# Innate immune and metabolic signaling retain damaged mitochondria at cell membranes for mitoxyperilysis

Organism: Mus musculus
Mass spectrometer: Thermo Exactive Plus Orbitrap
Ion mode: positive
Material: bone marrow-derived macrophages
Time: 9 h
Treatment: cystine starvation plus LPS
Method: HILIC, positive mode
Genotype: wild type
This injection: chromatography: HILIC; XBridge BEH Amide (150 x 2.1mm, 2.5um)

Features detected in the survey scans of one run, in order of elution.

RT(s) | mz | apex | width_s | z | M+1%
7 | 326.2674 | 9.2e5 | 14 | - | -
7 | 273.2691 | 9.2e5 | 189 | - | -
7 | 153.0893 | 8.6e5 | 11 | - | -
7 | 150.0789 | 6.9e5 | 304 | - | -
7 | 245.1890 | 5.9e5 | 14 | - | -
7 | 67.0416 | 5.7e5 | 135 | - | -
7 | 111.0186 | 5.2e5 | 9 | - | -
7 | 259.2047 | 4.7e5 | 239 | - | -
7 | 70.0524 | 4.5e5 | 11 | - | -
7 | 136.0759 | 4.4e5 | 110 | - | -
7 | 127.0134 | 4.3e5 | 11 | - | -
7 | 300.2966 | 2.6e5 | 137 | - | -
16 | 105.9535 | 3.3e5 | 25 | - | -
16 | 82.0648 | 2.7e5 | 41 | - | -
23 | 82.0482 | 2.1e6 | 34 | - | -
25 | 124.0504 | 1.3e6 | 11 | - | -
27 | 177.0768 | 3.3e5 | 164 | - | -
27 | 69.0528 | 3.0e5 | 234 | - | -
30 | 243.1344 | 1.5e6 | 313 | - | -
30 | 123.1155 | 3.5e5 | 18 | - | -
30 | 162.0789 | 2.4e5 | 191 | - | -
32 | 200.0926 | 3.9e5 | 221 | - | -
32 | 353.3763 | 1.9e5 | 85 | - | -
34 | 182.1114 | 2.7e5 | 95 | - | -
34 | 160.0741 | 2.7e5 | 25 | - | -
36 | 123.0665 | 5.8e5 | 18 | - | -
41 | 126.0787 | 2.3e5 | 13 | - | -
43 | 124.0504 | 1.2e6 | 13 | - | -
43 | 123.1156 | 3.9e5 | 20 | - | -
43 | 244.1378 | 2.2e5 | 311 | - | -
45 | 82.0721 | 4.2e5 | 34 | - | -
45 | 124.1233 | 3.9e5 | 27 | - | -
48 | 123.0666 | 4.8e5 | 11 | - | -
50 | 99.0789 | 3.2e5 | 81 | - | -
52 | 123.0431 | 4.6e5 | 47 | - | -
52 | 82.0329 | 3.9e5 | 38 | - | -
54 | 124.0763 | 2.5e6 | 23 | - | -
54 | 139.1057 | 2.2e5 | 56 | - | -
59 | 109.0633 | 4.2e5 | 13 | - | -
61 | 166.0608 | 7.2e5 | 313 | - | -
61 | 123.0666 | 5.3e5 | 20 | - | -
61 | 193.0716 | 3.2e5 | 225 | - | -
63 | 197.1029 | 7.9e5 | 311 | - | -
63 | 82.0718 | 4.1e5 | 25 | - | -
63 | 141.0656 | 2.6e5 | 191 | - | -
68 | 82.0482 | 2.4e6 | 31 | - | -
68 | 73.0759 | 1.0e6 | 31 | - | -
68 | 123.0428 | 4.6e5 | 34 | - | -
68 | 82.0327 | 3.9e5 | 119 | - | -
68 | 208.1551 | 2.0e5 | 36 | - | -
68 | 154.1336 | 1.9e5 | 31 | - | -
75 | 160.0740 | 2.4e5 | 36 | - | -
79 | 82.0482 | 2.5e6 | 43 | - | -
79 | 119.0814 | 5.2e5 | 131 | - | -
79 | 122.0667 | 1.9e5 | 45 | - | -
83 | 124.0763 | 2.5e6 | 22 | - | -
86 | 72.0807 | 2.0e5 | 63 | - | -
88 | 235.2049 | 2.0e5 | 220 | - | -
90 | 298.2809 | 2.4e6 | 313 | - | -
90 | 124.1235 | 2.9e5 | 29 | - | -
90 | 160.0737 | 2.5e5 | 18 | - | -
90 | 153.0485 | 2.0e5 | 182 | - | -
95 | 135.0746 | 3.3e5 | 25 | - | -
95 | 213.0752 | 1.9e5 | 110 | - | -
97 | 82.0331 | 3.4e5 | 18 | - | -
99 | 136.0504 | 2.9e5 | 311 | - | -
99 | 116.0816 | 2.6e5 | 218 | - | -
108 | 156.0765 | 2.4e6 | 252 | - | -
108 | 102.0660 | 7.8e5 | 9 | - | -
108 | 109.0633 | 4.6e5 | 171 | - | -
108 | 123.0432 | 4.2e5 | 45 | - | -
111 | 232.1185 | 2.8e5 | 31 | - | -
115 | 124.0504 | 1.4e6 | 47 | - | -
117 | 117.0657 | 4.1e5 | 117 | - | -
117 | 179.1116 | 2.1e5 | 63 | - | -
119 | 123.0666 | 6.5e5 | 49 | - | -
119 | 75.0552 | 5.0e5 | 189 | - | -
119 | 169.0716 | 3.3e5 | 211 | - | -
119 | 98.0792 | 3.1e5 | 79 | - | -
119 | 160.0739 | 2.5e5 | 29 | - | -
119 | 154.1336 | 2.1e5 | 38 | - | -
122 | 191.0923 | 4.9e5 | 313 | - | -
122 | 102.0741 | 3.8e5 | 164 | - | -
122 | 102.0377 | 2.1e5 | 103 | - | -
122 | 263.1242 | 2.1e5 | 160 | - | -
124 | 124.0762 | 2.2e6 | 9 | - | -
126 | 136.0759 | 3.1e5 | 25 | - | -
131 | 123.0665 | 4.7e5 | 11 | - | -
133 | 124.0762 | 2.2e6 | 9 | - | -
133 | 160.0738 | 2.1e5 | 11 | - | -
140 | 123.1157 | 2.4e5 | 36 | - | -
140 | 124.1236 | 2.3e5 | 27 | - | -
140 | 82.0723 | 2.1e5 | 27 | - | -
142 | 206.1031 | 1.6e6 | 207 | - | -
142 | 164.0928 | 1.6e6 | 191 | - | -
142 | 176.0928 | 1.6e6 | 182 | 1 | 11
142 | 142.0972 | 1.5e6 | 189 | - | -
142 | 217.1190 | 1.1e6 | 40 | - | -
142 | 206.1395 | 9.0e5 | 63 | - | -
142 | 183.0873 | 7.5e5 | 211 | - | -
142 | 208.1188 | 6.9e5 | 139 | - | -
142 | 205.1191 | 5.7e5 | 61 | - | -
142 | 192.0875 | 4.1e5 | 52 | - | -
142 | 166.1165 | 4.1e5 | 54 | - | -
142 | 215.1034 | 4.0e5 | 49 | - | -
142 | 180.0876 | 3.8e5 | 34 | - | -
142 | 274.1400 | 2.4e5 | 110 | - | -
142 | 297.1559 | 2.3e5 | 34 | - | -
142 | 207.0984 | 2.2e5 | 133 | - | -
142 | 166.0720 | 2.0e5 | 182 | - | -
142 | 282.1451 | 1.9e5 | 38 | - | -
149 | 192.1239 | 2.1e6 | 184 | - | -
149 | 204.1239 | 1.5e6 | 142 | 1 | 14
149 | 220.1187 | 9.8e5 | 299 | - | -
149 | 219.1347 | 8.5e5 | 58 | - | -
149 | 216.1238 | 7.5e5 | 23 | - | -
149 | 123.0665 | 7.0e5 | 14 | - | -
149 | 229.1189 | 7.0e5 | 88 | - | -
149 | 258.1452 | 6.1e5 | 34 | - | -
149 | 272.1608 | 4.9e5 | 25 | - | -
149 | 245.1501 | 4.7e5 | 97 | - | -
149 | 124.1227 | 4.2e5 | 27 | - | -
149 | 82.0719 | 4.1e5 | 110 | - | -
149 | 246.1453 | 3.4e5 | 27 | - | -
149 | 270.1450 | 3.3e5 | 79 | - | -
149 | 284.1607 | 3.2e5 | 27 | - | -
149 | 259.1656 | 2.6e5 | 25 | - | -
149 | 257.1499 | 2.5e5 | 47 | - | -
149 | 261.1449 | 2.2e5 | 47 | - | -
149 | 298.1762 | 2.2e5 | 13 | - | -
149 | 219.0982 | 2.1e5 | 151 | - | -
149 | 299.1715 | 2.1e5 | 56 | - | -
149 | 286.1763 | 2.0e5 | 54 | - | -
149 | 178.1165 | 1.9e5 | 25 | - | -
149 | 255.1343 | 1.9e5 | 47 | - | -
151 | 178.1084 | 2.4e6 | 184 | - | -
151 | 231.1345 | 1.0e6 | 43 | 1 | 15
151 | 139.0612 | 8.9e5 | 209 | - | -
151 | 194.1033 | 8.2e5 | 142 | - | -
151 | 153.0768 | 8.2e5 | 297 | - | -
151 | 203.1034 | 4.9e5 | 52 | - | -
151 | 152.1009 | 4.9e5 | 54 | - | -
151 | 193.1080 | 4.7e5 | 250 | - | -
151 | 191.1287 | 4.3e5 | 45 | - | -
151 | 256.1297 | 3.5e5 | 45 | - | -
151 | 244.1296 | 3.5e5 | 43 | - | -
151 | 227.1033 | 2.4e5 | 52 | - | -
151 | 249.1086 | 2.1e5 | 81 | - | -
151 | 163.0611 | 2.0e5 | 142 | - | -
151 | 207.0871 | 1.8e5 | 182 | - | -
153 | 111.0744 | 3.3e5 | 103 | - | -
153 | 82.0648 | 3.1e5 | 34 | - | -
155 | 82.0482 | 2.5e6 | 27 | - | -
155 | 218.1394 | 5.6e5 | 63 | - | -
155 | 233.1502 | 5.0e5 | 92 | - | -
155 | 230.1394 | 2.8e5 | 27 | - | -
160 | 123.1158 | 3.1e5 | 34 | - | -
160 | 68.0261 | 2.7e5 | 72 | - | -
160 | 196.1077 | 1.9e5 | 79 | - | -
162 | 123.0428 | 4.7e5 | 52 | - | -
162 | 174.0771 | 2.5e5 | 70 | - | -
164 | 124.0762 | 2.5e6 | 36 | - | -
164 | 263.2360 | 4.0e5 | 313 | - | -
167 | 82.0445 | 2.1e5 | 34 | - | -
169 | 123.0933 | 1.9e5 | 22 | - | -
176 | 139.0976 | 1.9e6 | 293 | - | -
176 | 155.0924 | 6.9e5 | 128 | - | -
176 | 127.0976 | 4.9e5 | 20 | - | -
176 | 123.0911 | 3.2e5 | 38 | - | -
176 | 140.0928 | 1.9e5 | 34 | - | -
178 | 194.1397 | 4.9e5 | 65 | - | -
178 | 82.0722 | 3.3e5 | 40 | - | -
178 | 259.1292 | 1.9e5 | 137 | - | -
185 | 124.0763 | 2.6e6 | 34 | - | -
185 | 123.0430 | 4.5e5 | 23 | - | -
185 | 82.0329 | 3.4e5 | 34 | - | -
187 | 141.1132 | 3.2e5 | 153 | - | -
198 | 138.0772 | 2.8e5 | 25 | - | -
200 | 128.0816 | 1.4e6 | 196 | - | -
200 | 142.0609 | 1.1e6 | 212 | - | -
200 | 144.0765 | 9.3e5 | 25 | - | -
200 | 141.0768 | 7.8e5 | 20 | - | -
200 | 123.0666 | 5.9e5 | 22 | - | -
200 | 99.0663 | 4.5e5 | 14 | - | -
200 | 127.0611 | 4.0e5 | 76 | - | -
200 | 128.0564 | 3.9e5 | 14 | - | -
200 | 103.0864 | 3.6e5 | 101 | - | -
200 | 196.1189 | 3.5e5 | 113 | - | -
200 | 191.1036 | 3.3e5 | 81 | - | -
200 | 124.1234 | 3.1e5 | 36 | - | -
200 | 88.0504 | 2.6e5 | 31 | - | -
200 | 218.1031 | 2.6e5 | 81 | - | -
200 | 353.3763 | 2.2e5 | 133 | - | -
200 | 171.0873 | 2.1e5 | 16 | - | -
200 | 249.1450 | 2.1e5 | 25 | - | -
200 | 166.0720 | 2.0e5 | 20 | - | -
200 | 207.0984 | 2.0e5 | 41 | - | -
200 | 103.0500 | 1.9e5 | 41 | - | -
203 | 130.0609 | 3.0e5 | 27 | - | -
207 | 124.0504 | 1.1e6 | 47 | - | -
